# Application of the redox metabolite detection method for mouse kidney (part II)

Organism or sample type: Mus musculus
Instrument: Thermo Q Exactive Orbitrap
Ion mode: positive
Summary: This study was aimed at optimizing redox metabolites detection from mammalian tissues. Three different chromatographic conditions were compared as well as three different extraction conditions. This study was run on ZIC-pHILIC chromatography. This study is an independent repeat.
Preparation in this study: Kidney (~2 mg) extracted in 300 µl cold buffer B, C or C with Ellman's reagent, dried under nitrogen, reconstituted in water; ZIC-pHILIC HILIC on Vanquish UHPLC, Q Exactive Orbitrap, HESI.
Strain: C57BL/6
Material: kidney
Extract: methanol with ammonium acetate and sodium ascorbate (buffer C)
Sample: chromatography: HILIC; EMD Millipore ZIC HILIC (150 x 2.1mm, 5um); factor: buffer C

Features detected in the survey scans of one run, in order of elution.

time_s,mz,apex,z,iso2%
238,235.165,1.2e5,-,-
238,274.164,8.0e4,-,-
238,126.037,7.9e4,-,-
240,74.098,9.2e4,-,-
240,714.837,9.2e4,-,-
240,228.063,8.5e4,-,-
240,349.208,8.1e4,-,-
241,191.039,1.2e5,-,-
241,350.326,8.3e4,-,-
243,189.123,8.3e5,1,-
243,234.133,3.3e5,-,-
243,436.342,3.2e5,-,-
243,113.034,3.1e5,-,-
243,254.069,2.9e5,-,-
243,219.134,2.9e5,-,-
243,213.030,2.5e5,-,-
243,253.093,2.3e5,-,-
243,212.089,2.0e5,-,-
243,341.101,2.0e5,-,-
243,194.052,1.5e5,-,-
243,820.738,1.2e5,-,-
243,156.998,1.0e5,-,-
243,576.410,8.2e4,-,-
243,115.075,8.1e4,-,-
244,284.196,5.9e5,-,-
244,848.770,3.6e5,-,-
244,156.065,8.5e4,-,-
244,715.338,8.1e4,-,-
244,208.191,7.6e4,-,-
244,198.112,7.4e4,-,-
246,245.113,1.8e5,-,-
246,229.004,1.8e5,-,-
246,235.012,1.8e5,-,-
246,192.045,1.0e5,-,-
246,250.986,9.6e4,-,-
246,193.143,9.2e4,-,-
246,178.131,7.7e4,-,-
247,346.222,3.7e5,-,-
247,174.022,1.9e5,-,-
247,317.150,8.2e4,-,-
